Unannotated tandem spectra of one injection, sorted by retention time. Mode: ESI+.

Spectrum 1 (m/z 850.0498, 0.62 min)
n|Ion m/z|height (%)
1|807.995|100
2|809.018|52
3|431.947|28
4|759.834|26
5|411.944|22
6|249.904|21
7|679.520|19
8|675.978|18
9|388.987|17
10|543.954|16
11|693.983|16
12|720.804|16
13|138.137|16
14|608.940|15

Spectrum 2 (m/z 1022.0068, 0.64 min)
n|Ion m/z|height (%)
1|943.993|100
2|721.382|37
3|271.931|27
4|687.357|23
5|440.381|22
6|976.992|20
7|904.556|19
8|673.738|18
9|677.944|18
10|751.475|18
11|977.931|18
12|444.458|17
13|521.002|17
14|921.890|17

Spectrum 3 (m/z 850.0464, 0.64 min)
n|Ion m/z|height (%)
1|808.000|100
2|675.972|29
3|808.968|23
4|809.009|22
5|706.048|18
6|583.993|17
7|153.990|14
8|329.980|14
9|510.727|13
10|246.930|13
11|449.968|13
12|514.779|13
13|676.562|13
14|693.968|13

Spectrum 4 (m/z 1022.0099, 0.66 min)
n|Ion m/z|height (%)
1|943.990|100
2|526.499|21
3|790.499|21
4|727.365|20
5|945.018|20
6|337.104|20
7|888.431|19
8|741.546|19
9|798.791|19
10|802.051|18
11|816.870|18
12|519.492|17
13|609.889|17
14|862.006|16

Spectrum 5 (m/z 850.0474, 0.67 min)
n|Ion m/z|height (%)
1|807.998|100
2|809.004|50
3|451.953|42
4|543.929|26
5|807.873|24
6|457.987|23
7|256.963|23
8|307.983|23
9|563.955|23
10|341.349|22
11|676.065|22
12|801.617|22
13|300.975|21
14|808.073|21

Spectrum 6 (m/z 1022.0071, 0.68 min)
n|Ion m/z|height (%)
1|943.993|100
2|944.995|65
3|498.486|41
4|770.504|31
5|534.788|30
6|580.725|30
7|902.031|30
8|943.890|28
9|701.781|27
10|209.027|27
11|862.327|25
12|101.005|25
13|175.066|24
14|1002.916|24

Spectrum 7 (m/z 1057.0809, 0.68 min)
n|Ion m/z|height (%)
1|943.984|100
2|136.074|65
3|837.568|43
4|543.885|36
5|107.969|31
6|227.026|29
7|945.001|27
8|891.767|26
9|376.831|25
10|668.160|25
11|207.106|23
12|664.697|23
13|945.497|23
14|137.077|23

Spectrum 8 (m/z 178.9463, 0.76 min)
n|Ion m/z|height (%)
1|101.002|100
2|99.996|61
3|107.051|52
4|134.955|45
5|131.978|44
6|140.944|43
7|175.991|43
8|163.144|41
9|73.990|28
10|107.086|14

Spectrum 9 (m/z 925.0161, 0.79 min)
n|Ion m/z|height (%)
1|922.010|100
2|923.011|33
3|789.986|13
4|677.979|7
5|678.969|4
6|565.965|4
7|453.950|3
8|321.930|3
9|790.988|3
10|545.955|2
11|238.953|2
12|657.961|2

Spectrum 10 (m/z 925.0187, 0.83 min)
n|Ion m/z|height (%)
1|922.010|100
2|923.013|44
3|677.975|12
4|789.988|11
5|321.931|6
6|565.966|5
7|790.997|4
8|453.947|4
9|339.935|3
10|175.984|3
11|566.945|2
12|319.931|2
13|229.924|2

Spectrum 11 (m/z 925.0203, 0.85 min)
n|Ion m/z|height (%)
1|922.012|100
2|923.010|31
3|789.988|11
4|677.975|10
5|565.966|7
6|321.930|5
7|678.974|4
8|229.920|3
9|790.999|3
10|453.949|3
11|250.918|2
12|433.939|2
13|769.972|2

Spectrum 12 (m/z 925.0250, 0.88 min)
n|Ion m/z|height (%)
1|922.011|100
2|923.015|35
3|789.989|11
4|677.979|10
5|790.994|5
6|678.987|4
7|565.960|4
8|454.944|3
9|433.941|3
10|321.929|3
11|250.912|3
12|563.973|3
13|175.987|3
14|566.953|2

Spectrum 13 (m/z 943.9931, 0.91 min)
n|Ion m/z|height (%)
1|943.985|100
2|507.493|28
3|507.995|26
4|443.498|26
5|135.995|25
6|740.667|24
7|380.918|22
8|413.894|20
9|570.901|20
10|439.834|19
11|451.988|19
12|588.719|17
13|678.001|17
14|356.963|15

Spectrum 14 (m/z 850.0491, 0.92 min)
n|Ion m/z|height (%)
1|807.998|100
2|809.006|33
3|655.993|16
4|256.966|15
5|247.935|14
6|441.986|14
7|193.996|14
8|569.618|14
9|297.971|14
10|563.941|13
11|615.010|13
12|675.947|12
13|515.248|12
14|166.029|12

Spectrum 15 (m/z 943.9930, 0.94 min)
n|Ion m/z|height (%)
1|943.995|100
2|380.091|24
3|677.975|21
4|428.970|19
5|545.924|18
6|662.984|17
7|657.989|16
8|619.837|16
9|673.794|15
10|691.589|15
11|639.957|14
12|790.140|14
13|718.087|14
14|791.657|14

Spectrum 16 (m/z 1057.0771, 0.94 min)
n|Ion m/z|height (%)
1|943.990|100
2|945.992|49
3|944.975|40
4|945.039|40
5|659.831|32
6|1010.974|28
7|136.073|25
8|667.362|25
9|114.096|24
10|945.926|23
11|749.212|20
12|496.887|19
13|1007.933|19
14|944.842|18

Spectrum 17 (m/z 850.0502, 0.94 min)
n|Ion m/z|height (%)
1|807.991|100
2|808.991|49
3|675.980|33
4|319.937|28
5|461.995|25
6|173.985|18
7|411.944|17
8|429.980|16
9|676.043|16
10|743.497|16
11|847.377|16
12|677.002|15
13|432.055|15
14|480.983|15

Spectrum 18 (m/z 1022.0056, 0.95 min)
n|Ion m/z|height (%)
1|943.989|100
2|945.007|49
3|476.306|23
4|566.553|23
5|519.499|23
6|528.465|22
7|101.008|22
8|1022.003|22
9|630.447|21
10|943.864|21
11|528.497|20
12|528.995|19
13|686.678|17
14|480.499|17

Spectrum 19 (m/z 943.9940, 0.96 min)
n|Ion m/z|height (%)
1|480.525|100
2|658.241|78
3|395.477|75
4|885.946|69
5|498.508|68
6|594.887|66
7|404.213|62
8|424.472|62
9|498.477|59
10|724.597|59
11|747.987|59
12|628.808|54
13|941.151|54
14|226.951|53

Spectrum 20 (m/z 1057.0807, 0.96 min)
n|Ion m/z|height (%)
1|943.991|100
2|136.070|84
3|442.057|29
4|562.864|28
5|1002.657|28
6|106.958|25
7|874.120|25
8|545.910|23
9|903.604|23
10|247.932|22
11|944.118|22
12|157.015|21
13|537.009|20
14|626.226|19

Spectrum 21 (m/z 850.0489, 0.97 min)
n|Ion m/z|height (%)
1|807.996|100
2|300.919|13
3|809.012|13
4|471.942|12
5|810.008|11
6|256.969|11
7|635.970|11
8|850.050|11
9|657.032|10
10|227.923|10
11|248.917|10
12|543.945|10
13|655.956|10
14|611.275|9

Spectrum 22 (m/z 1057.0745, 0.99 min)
n|Ion m/z|height (%)
1|943.987|100
2|136.074|62
3|944.988|28
4|944.967|23
5|135.868|21
6|137.082|19
7|328.134|16
8|791.024|15
9|458.941|15
10|769.957|14
11|578.238|13
12|658.997|13
13|922.013|13
14|946.005|13

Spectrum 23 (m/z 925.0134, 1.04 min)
n|Ion m/z|height (%)
1|922.009|100
2|923.011|40
3|677.971|12
4|789.987|11
5|790.991|4
6|565.962|4
7|321.932|3
8|451.949|3
9|545.957|2
10|657.975|2
11|678.979|2
12|566.947|2
13|319.930|2

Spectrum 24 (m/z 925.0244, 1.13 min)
n|Ion m/z|height (%)
1|922.009|100
2|923.010|35
3|789.989|12
4|677.976|7
5|433.943|4
6|565.964|4
7|453.947|4
8|790.982|3
9|454.939|3
10|321.930|2
11|545.958|2

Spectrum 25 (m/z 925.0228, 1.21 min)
n|Ion m/z|height (%)
1|922.010|100
2|923.011|33
3|789.990|12
4|677.972|10
5|565.964|5
6|321.928|5
7|453.951|4
8|790.988|4
9|678.972|3
10|247.934|3
11|657.964|3
12|543.958|3
13|433.936|2
14|250.909|2

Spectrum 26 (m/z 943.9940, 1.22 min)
n|Ion m/z|height (%)
1|943.981|100
2|498.495|46
3|134.995|42
4|738.892|41
5|829.994|40
6|451.489|38
7|760.356|38
8|651.879|37
9|562.822|36
10|590.826|36
11|423.980|36
12|917.411|36
13|158.961|34
14|580.384|34

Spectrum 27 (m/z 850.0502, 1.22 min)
n|Ion m/z|height (%)
1|807.993|100
2|543.960|18
3|655.966|18
4|431.952|17
5|563.956|16
6|675.990|15
7|523.986|15
8|63.961|13
9|552.005|12
10|675.950|12
11|678.000|12
12|155.006|12
13|451.975|12
14|692.039|11

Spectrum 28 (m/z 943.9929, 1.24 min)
n|Ion m/z|height (%)
1|943.989|100
2|353.872|28
3|630.662|23
4|565.966|21
5|341.113|20
6|677.960|20
7|498.503|19
8|786.888|18
9|787.005|18
10|374.979|16
11|285.130|16
12|356.945|16
13|674.156|16
14|865.626|15

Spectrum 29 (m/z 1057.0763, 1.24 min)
n|Ion m/z|height (%)
1|943.993|100
2|136.077|31
3|944.999|21
4|137.084|18
5|945.994|18
6|944.103|16
7|922.006|16
8|563.814|15
9|433.964|14
10|995.972|14
11|374.324|13
12|140.069|12
13|762.619|12
14|789.939|12

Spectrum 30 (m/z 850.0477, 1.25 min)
n|Ion m/z|height (%)
1|807.995|100
2|655.978|30
3|809.004|30
4|155.994|22
5|545.971|22
6|348.996|19
7|808.252|18
8|810.004|18
9|564.807|17
10|328.957|17
11|523.936|17
12|353.284|16
13|643.825|16
14|359.940|15

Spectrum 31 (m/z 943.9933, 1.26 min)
n|Ion m/z|height (%)
1|943.988|100
2|451.988|22
3|901.981|17
4|597.969|17
5|527.097|16
6|565.975|16
7|657.961|15
8|545.956|14
9|301.206|13
10|545.919|13
11|903.023|13
12|306.877|13
13|677.970|13
14|678.939|13

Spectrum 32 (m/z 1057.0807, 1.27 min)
n|Ion m/z|height (%)
1|136.073|100
2|944.001|94
3|945.011|65
4|941.933|26
5|546.533|25
6|543.987|24
7|922.107|23
8|578.952|21
9|609.947|19
10|658.681|19
11|909.488|19
12|945.979|18
13|819.471|17
14|191.008|17

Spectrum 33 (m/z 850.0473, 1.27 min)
n|Ion m/z|height (%)
1|807.988|100
2|809.008|35
3|266.926|17
4|808.133|16
5|95.007|14
6|609.176|14
7|267.017|13
8|391.979|13
9|319.944|13
10|320.903|13
11|259.958|12
12|112.098|12
13|318.860|12
14|527.180|12

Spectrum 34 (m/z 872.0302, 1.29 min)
n|Ion m/z|height (%)
1|829.978|100
2|579.699|46
3|406.493|39
4|491.816|36
5|639.151|30
6|830.954|30
7|829.966|27
8|602.064|26
9|831.032|20

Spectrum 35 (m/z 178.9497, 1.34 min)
n|Ion m/z|height (%)
1|101.006|100
2|144.961|44
3|158.954|44
4|135.006|37
5|177.023|25

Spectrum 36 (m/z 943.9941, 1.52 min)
n|Ion m/z|height (%)
1|943.994|100
2|922.040|32
3|345.953|27
4|442.496|23
5|568.701|21
6|401.106|19
7|657.938|19
8|537.715|18
9|606.771|18
10|786.703|18
11|641.801|16
12|424.976|15
13|459.939|15
14|636.432|14

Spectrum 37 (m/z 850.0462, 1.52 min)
n|Ion m/z|height (%)
1|807.994|100
2|809.002|34
3|186.029|22
4|431.951|21
5|543.137|18
6|288.000|17
7|499.828|17
8|348.021|16
9|430.814|16
10|599.814|16
11|251.274|14
12|451.971|14
13|576.832|14
14|676.116|14

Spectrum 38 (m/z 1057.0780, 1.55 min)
n|Ion m/z|height (%)
1|136.073|100
2|943.981|92
3|566.923|20
4|137.076|19
5|154.083|18
6|880.770|17
7|864.004|17
8|945.010|17
9|115.076|16
10|945.968|16
11|904.022|15
12|564.121|14
13|520.869|13
14|539.965|13

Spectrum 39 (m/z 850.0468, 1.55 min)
n|Ion m/z|height (%)
1|807.994|100
2|809.005|57
3|675.984|36
4|698.000|24
5|676.980|23
6|237.953|21
7|460.984|19
8|277.081|18
9|583.981|18
10|807.820|17
11|223.995|17
12|228.931|16
13|319.932|16
14|639.725|16

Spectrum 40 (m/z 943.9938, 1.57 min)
n|Ion m/z|height (%)
1|943.993|100
2|451.480|24
3|301.908|22
4|498.492|21
5|480.490|20
6|498.983|19
7|454.831|19
8|509.198|18
9|639.836|16
10|757.142|16
11|733.938|16
12|330.247|15
13|528.775|15
14|565.909|15

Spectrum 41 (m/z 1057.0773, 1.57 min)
n|Ion m/z|height (%)
1|943.992|100
2|136.074|65
3|944.991|64
4|136.035|24
5|159.074|22
6|540.806|21
7|879.648|21
8|421.222|20
9|295.972|19
10|543.875|19
11|549.016|18
12|132.908|17
13|613.915|17
14|995.943|16

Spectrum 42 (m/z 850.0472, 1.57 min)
n|Ion m/z|height (%)
1|807.996|100
2|543.972|24
3|675.989|14
4|808.991|14
5|216.956|11
6|577.869|10
7|153.008|10
8|452.932|10
9|366.997|9
10|411.197|9
11|523.930|9
12|544.734|9
13|337.929|8
14|429.959|8

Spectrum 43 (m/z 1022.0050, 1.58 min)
n|Ion m/z|height (%)
1|943.987|100
2|403.825|46
3|891.006|40
4|704.017|38
5|590.700|37
6|945.028|36
7|949.748|36
8|486.871|35
9|1001.957|35
10|720.996|34
11|636.136|32
12|481.979|30
13|817.244|28
14|769.967|27

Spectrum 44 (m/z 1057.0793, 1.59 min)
n|Ion m/z|height (%)
1|943.993|100
2|136.072|44
3|944.995|23
4|62.992|17
5|679.349|15
6|1030.559|15
7|710.618|14
8|944.487|14
9|600.614|13
10|928.833|13
11|735.595|13
12|945.068|13
13|313.149|12
14|729.884|12

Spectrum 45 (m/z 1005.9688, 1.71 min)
n|Ion m/z|height (%)
1|1005.973|100
2|549.819|63
3|944.971|59
4|943.954|56
5|519.467|49
6|565.985|44
7|944.000|42
8|157.080|41
9|704.668|40
10|641.756|36
11|287.963|33
12|567.928|33
13|714.885|32
14|835.134|31

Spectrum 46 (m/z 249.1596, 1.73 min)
n|Ion m/z|height (%)
1|136.076|100
2|148.993|50
3|196.120|48
4|109.099|45
5|170.958|41
6|176.919|40
7|231.153|30
8|170.075|29
9|231.283|17

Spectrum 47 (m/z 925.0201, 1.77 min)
n|Ion m/z|height (%)
1|922.010|100
2|923.013|33
3|789.989|18
4|677.977|12
5|565.960|8
6|321.930|4
7|790.992|3
8|175.987|2
9|433.941|2
10|453.945|2
11|675.978|2
12|247.939|2
13|454.932|2
14|248.920|2

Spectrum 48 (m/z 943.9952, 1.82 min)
n|Ion m/z|height (%)
1|943.988|100
2|442.477|23
3|388.377|22
4|659.432|21
5|709.192|20
6|677.980|19
7|755.375|19
8|332.958|18
9|942.098|17
10|658.803|16
11|791.657|16
12|469.313|16
13|332.863|15
14|367.005|15

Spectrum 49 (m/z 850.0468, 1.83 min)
n|Ion m/z|height (%)
1|807.992|100
2|675.983|28
3|809.000|22
4|277.930|17
5|175.989|15
6|155.001|14
7|258.961|14
8|357.960|14
9|694.004|13
10|233.254|12
11|523.933|12
12|548.830|12
13|655.971|12
14|738.616|11

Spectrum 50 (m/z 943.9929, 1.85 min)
n|Ion m/z|height (%)
1|943.987|100
2|395.485|19
3|660.715|19
4|296.835|19
5|382.828|18
6|606.780|18
7|726.441|18
8|831.927|16
9|453.945|16
10|686.083|16
11|883.938|16
12|938.655|16
13|129.982|15
14|456.841|15

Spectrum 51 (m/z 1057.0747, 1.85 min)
n|Ion m/z|height (%)
1|943.988|100
2|945.003|57
3|136.072|24
4|945.993|21
5|490.122|17
6|906.459|16
7|695.819|13
8|137.074|13
9|803.776|13
10|1006.966|12
11|1012.918|12
12|221.802|12
13|1021.920|12
14|944.927|11

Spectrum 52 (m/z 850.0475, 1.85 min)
n|Ion m/z|height (%)
1|808.003|100
2|809.005|25
3|810.025|13
4|583.981|10
5|308.011|10
6|656.983|10
7|675.978|10
8|808.117|9
9|107.967|9
10|125.992|9
11|543.973|9
12|850.048|9
13|303.910|9
14|808.364|9

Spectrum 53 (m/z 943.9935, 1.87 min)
n|Ion m/z|height (%)
1|943.994|100
2|107.967|30
3|451.514|18
4|431.202|16
5|588.805|16
6|386.982|14
7|528.812|13
8|608.046|13
9|902.033|13
10|95.009|13
11|657.945|13
12|677.679|13
13|716.024|13
14|572.137|13

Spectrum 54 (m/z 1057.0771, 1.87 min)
n|Ion m/z|height (%)
1|943.992|100
2|136.076|42
3|945.960|19
4|944.997|17
5|944.971|16
6|787.473|13
7|628.928|13
8|63.076|12
9|137.072|11
10|108.041|11
11|434.100|11
12|570.962|11
13|946.035|10
14|949.435|10

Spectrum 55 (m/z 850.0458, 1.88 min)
n|Ion m/z|height (%)
1|807.992|100
2|808.995|44
3|563.972|31
4|442.002|27
5|656.542|24
6|270.947|23
7|543.967|22
8|229.953|19
9|298.903|19
10|655.976|19
11|256.969|18
12|236.964|17
13|343.942|16
14|257.978|16

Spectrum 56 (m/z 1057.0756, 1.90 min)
n|Ion m/z|height (%)
1|943.987|100
2|136.074|57
3|944.988|50
4|335.217|21
5|942.238|19
6|1039.966|18
7|175.029|18
8|837.170|17
9|154.086|17
10|902.001|17
11|930.951|17
12|858.596|15
13|132.113|14
14|1021.900|14

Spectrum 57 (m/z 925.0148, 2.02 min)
n|Ion m/z|height (%)
1|922.009|100
2|923.012|39
3|677.976|14
4|789.994|10
5|565.961|6
6|790.989|4
7|321.927|4
8|566.963|4
9|545.958|3
10|319.934|3
11|433.942|3
12|453.948|2
13|341.938|2
14|339.939|2

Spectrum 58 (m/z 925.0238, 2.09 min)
n|Ion m/z|height (%)
1|922.008|100
2|923.011|32
3|677.981|12
4|789.991|12
5|790.991|5
6|565.962|4
7|566.958|3
8|453.950|3
9|545.951|3
10|678.980|3
11|321.930|3

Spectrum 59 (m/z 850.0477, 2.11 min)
n|Ion m/z|height (%)
1|808.004|100
2|675.985|58
3|319.941|54
4|808.993|38
5|249.008|32
6|563.982|31
7|807.567|31
8|809.045|31
9|266.750|30
10|656.981|28
11|353.119|26
12|425.214|26
13|245.933|26
14|603.041|25

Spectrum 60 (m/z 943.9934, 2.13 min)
n|Ion m/z|height (%)
1|943.986|100
2|424.476|20
3|453.945|18
4|480.481|16
5|504.502|14
6|565.066|13
7|628.723|13
8|698.694|13
9|159.889|12
10|447.173|12
11|902.031|12
12|921.985|12
13|678.991|11
14|785.983|11

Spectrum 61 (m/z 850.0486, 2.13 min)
n|Ion m/z|height (%)
1|807.998|100
2|809.004|52
3|675.976|23
4|676.967|22
5|401.939|16
6|290.922|16
7|655.993|16
8|451.962|15
9|175.994|14
10|581.977|14
11|286.684|14
12|287.993|14
13|583.972|14
14|656.965|14

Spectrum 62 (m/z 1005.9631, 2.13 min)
n|Ion m/z|height (%)
1|1005.976|100
2|697.989|64
3|943.989|57
4|935.931|53
5|790.979|48
6|511.986|41
7|656.731|41
8|547.497|40
9|653.643|38
10|745.550|38
11|737.918|34
12|454.874|33
13|946.703|33
14|790.000|32

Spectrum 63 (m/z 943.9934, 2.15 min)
n|Ion m/z|height (%)
1|943.981|100
2|434.959|30
3|644.612|25
4|192.121|24
5|295.852|23
6|480.485|23
7|611.033|22
8|938.526|21
9|513.131|20
10|700.009|20
11|682.699|19
12|280.011|19
13|560.175|18
14|767.027|18

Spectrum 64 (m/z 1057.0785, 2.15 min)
n|Ion m/z|height (%)
1|943.993|100
2|136.075|24
3|944.972|24
4|154.078|15
5|141.114|15
6|852.210|14
7|673.882|14
8|134.969|14
9|591.885|13
10|810.969|13
11|565.942|11
12|964.625|11
13|540.913|11
14|137.079|10

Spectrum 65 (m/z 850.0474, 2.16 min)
n|Ion m/z|height (%)
1|808.002|100
2|808.991|22
3|655.970|18
4|291.058|17
5|787.725|16
6|544.000|15
7|148.182|14
8|360.941|14
9|563.964|14
10|690.725|14
11|501.953|13
12|602.874|13
13|411.947|13
14|808.460|13

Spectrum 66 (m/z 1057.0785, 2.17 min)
n|Ion m/z|height (%)
1|944.993|100
2|943.992|67
3|136.075|55
4|114.105|17
5|239.167|16
6|104.930|14
7|527.637|13
8|946.014|12
9|948.480|12
10|137.076|12
11|1013.938|11
12|762.744|11
13|804.420|11
14|993.967|11

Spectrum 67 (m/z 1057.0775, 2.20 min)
n|Ion m/z|height (%)
1|943.987|100
2|136.075|59
3|945.004|26
4|1021.922|15
5|944.964|15
6|1020.464|14
7|140.071|12
8|137.077|11
9|883.915|11
10|1004.971|9
11|136.102|9
12|942.898|9
13|736.789|8
14|943.876|8

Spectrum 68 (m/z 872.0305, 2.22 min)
n|Ion m/z|height (%)
1|829.952|100
2|829.962|74
3|704.852|47
4|830.102|47
5|339.178|46
6|829.990|46
7|162.010|45
8|570.991|40
9|710.921|30
10|830.045|23
11|175.029|18
12|199.819|11

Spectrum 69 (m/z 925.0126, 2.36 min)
n|Ion m/z|height (%)
1|922.009|100
2|923.015|35
3|789.992|13
4|677.978|9
5|565.965|8
6|790.990|5
7|453.956|4
8|678.977|3
9|250.912|3
10|342.920|3
11|321.928|3
12|807.990|3
13|319.936|2
14|254.966|2

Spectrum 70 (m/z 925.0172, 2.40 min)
n|Ion m/z|height (%)
1|922.010|100
2|923.013|35
3|677.974|14
4|789.987|12
5|565.964|7
6|321.930|6
7|790.994|5
8|566.954|5
9|433.939|4
10|678.958|3
11|250.911|3
12|319.943|3
13|545.960|3
14|258.964|3

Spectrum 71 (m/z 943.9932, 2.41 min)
n|Ion m/z|height (%)
1|943.985|100
2|107.979|30
3|499.001|26
4|372.881|24
5|681.747|23
6|451.505|22
7|433.466|22
8|507.506|22
9|550.056|18
10|476.832|17
11|630.761|17
12|442.995|17
13|663.655|16
14|677.420|16

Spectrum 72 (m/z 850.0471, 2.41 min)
n|Ion m/z|height (%)
1|807.999|100
2|522.001|21
3|552.028|20
4|643.855|19
5|674.006|19
6|808.984|19
7|810.010|19
8|136.079|17
9|175.986|17
10|389.347|17
11|635.288|17
12|793.136|17
13|441.986|16
14|788.038|16

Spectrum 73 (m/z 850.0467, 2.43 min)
n|Ion m/z|height (%)
1|808.003|100
2|808.997|28
3|675.979|18
4|482.013|18
5|299.929|16
6|213.953|14
7|359.944|14
8|542.265|14
9|155.987|14
10|634.982|13
11|227.922|13
12|452.953|13
13|541.807|13
14|695.983|12

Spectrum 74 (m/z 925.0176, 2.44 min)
n|Ion m/z|height (%)
1|922.012|100
2|923.012|34
3|789.988|16
4|677.976|7
5|321.934|5
6|565.960|4
7|678.977|3
8|657.972|3
9|247.937|3
10|790.989|2
11|453.949|2

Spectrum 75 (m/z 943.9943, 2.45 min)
n|Ion m/z|height (%)
1|943.990|100
2|424.373|23
3|488.836|23
4|460.421|21
5|663.819|21
6|563.922|20
7|592.186|19
8|678.005|19
9|868.456|19
10|135.006|19
11|652.280|19
12|818.309|17
13|636.788|17
14|554.739|16

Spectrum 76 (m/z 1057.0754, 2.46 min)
n|Ion m/z|height (%)
1|943.998|100
2|944.994|24
3|945.002|23
4|136.071|21
5|489.070|19
6|945.966|19
7|137.079|16
8|976.008|15
9|874.508|14
10|129.989|14
11|307.253|13
12|523.102|13
13|944.068|13
14|609.858|13

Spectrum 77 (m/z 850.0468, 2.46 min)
n|Ion m/z|height (%)
1|807.998|100
2|809.001|27
3|359.962|18
4|451.954|17
5|371.963|15
6|495.969|14
7|318.170|14
8|236.968|13
9|266.932|13
10|675.980|13
11|408.988|13
12|431.953|13
13|629.722|12
14|319.935|12

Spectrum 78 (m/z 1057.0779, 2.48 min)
n|Ion m/z|height (%)
1|943.994|100
2|136.074|57
3|945.006|28
4|101.068|14
5|555.034|13
6|946.020|13
7|498.019|13
8|644.729|11
9|941.193|11
10|942.727|11
11|944.125|11
12|1018.811|11
13|747.502|10
14|453.966|9

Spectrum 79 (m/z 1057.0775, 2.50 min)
n|Ion m/z|height (%)
1|943.986|100
2|136.075|51
3|154.079|18
4|137.079|17
5|437.175|17
6|132.912|16
7|527.948|16
8|761.690|16
9|924.404|16
10|204.052|15
11|737.783|15
12|1034.492|15
13|871.979|14
14|904.974|13

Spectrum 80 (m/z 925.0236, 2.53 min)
n|Ion m/z|height (%)
1|922.011|100
2|923.011|31
3|789.990|17
4|677.982|12
5|565.957|6
6|791.008|5
7|678.970|4
8|545.951|3
9|247.935|3
10|453.946|2
11|563.969|2
12|432.961|2
13|229.926|2
14|451.957|2

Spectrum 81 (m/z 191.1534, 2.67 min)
n|Ion m/z|height (%)
1|114.091|100
2|117.025|67
3|105.966|49
4|106.062|42
5|111.860|39
6|115.089|34
7|181.054|30
8|118.018|29
9|170.046|28
10|164.014|26

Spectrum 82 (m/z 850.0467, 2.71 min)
n|Ion m/z|height (%)
1|808.004|100
2|808.997|40
3|675.978|22
4|692.092|21
5|136.079|20
6|678.001|19
7|695.982|19
8|167.940|18
9|175.981|18
10|564.026|17
11|161.038|17
12|432.936|17
13|808.175|16
14|209.107|16

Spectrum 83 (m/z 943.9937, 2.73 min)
n|Ion m/z|height (%)
1|943.986|100
2|395.487|21
3|426.200|18
4|363.832|14
5|902.007|14
6|416.814|14
7|96.018|13
8|442.476|13
9|325.027|12
10|451.489|12
11|580.662|12
12|903.023|12
13|789.995|12
14|309.952|11

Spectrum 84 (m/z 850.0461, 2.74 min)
n|Ion m/z|height (%)
1|807.990|100
2|693.999|24
3|247.011|20
4|706.438|19
5|655.988|18
6|175.983|17
7|164.964|17
8|530.787|17
9|564.991|17
10|671.791|17
11|686.099|17
12|246.911|16
13|357.957|16
14|662.517|16

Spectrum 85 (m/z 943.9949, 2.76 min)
n|Ion m/z|height (%)
1|943.996|100
2|498.996|32
3|745.783|31
4|650.401|30
5|480.490|28
6|132.986|28
7|424.492|27
8|604.738|25
9|610.856|23
10|682.132|22
11|565.966|21
12|663.055|21
13|902.007|21
14|670.981|20

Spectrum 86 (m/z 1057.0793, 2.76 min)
n|Ion m/z|height (%)
1|943.987|100
2|136.076|48
3|944.988|37
4|654.285|24
5|103.970|21
6|944.567|18
7|135.011|18
8|547.525|18
9|779.879|16
10|946.009|16
11|606.305|15
12|943.637|15
13|922.032|15
14|425.432|14

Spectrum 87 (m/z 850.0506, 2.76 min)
n|Ion m/z|height (%)
1|808.000|100
2|808.998|34
3|675.977|32
4|412.939|26
5|543.960|26
6|246.936|25
7|300.698|24
8|664.819|24
9|578.329|23
10|576.703|22
11|391.951|22
12|531.956|22
13|250.918|20
14|528.775|20

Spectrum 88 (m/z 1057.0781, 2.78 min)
n|Ion m/z|height (%)
1|136.074|100
2|943.985|88
3|114.105|26
4|944.062|26
5|628.768|25
6|75.096|24
7|939.222|23
8|596.660|21
9|132.046|19
10|792.799|19
11|777.053|18
12|567.088|17
13|80.955|17
14|157.097|17

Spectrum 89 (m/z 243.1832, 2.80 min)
n|Ion m/z|height (%)
1|102.093|100
2|145.049|82
3|99.044|36
4|202.110|30
5|123.119|20
6|128.113|16
7|49.910|16
8|73.889|13
9|146.051|13
10|126.051|12
11|128.137|12
12|167.069|12
13|102.060|12
14|124.121|12

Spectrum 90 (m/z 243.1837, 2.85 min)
n|Ion m/z|height (%)
1|102.093|100
2|123.118|40
3|128.108|21
4|103.092|10
5|95.086|6
6|121.101|6
7|184.173|6
8|129.113|5
9|51.063|5
10|106.079|4
11|53.957|4
12|55.059|4
13|56.011|4
14|123.078|4

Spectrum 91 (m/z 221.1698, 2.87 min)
n|Ion m/z|height (%)
1|102.091|100
2|123.116|46
3|134.939|37
4|138.950|34
5|124.121|33
6|135.057|33
7|177.977|32
8|106.075|26
9|200.844|19
10|157.929|18

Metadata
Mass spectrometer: maXis
Preparation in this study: Stock compounds (10 mM DMSO) pooled per row into methanol, diluted to 10 µM; Kinetex C18 column, 7 min water-acetonitrile gradient with 0.1% formic acid; Bruker maXis qTOF, positive ESI, data-dependent MS/MS.
Dose: 10 µM
Extract: methanol
Run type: standard
Title: NIH Pharmacologically Active Library
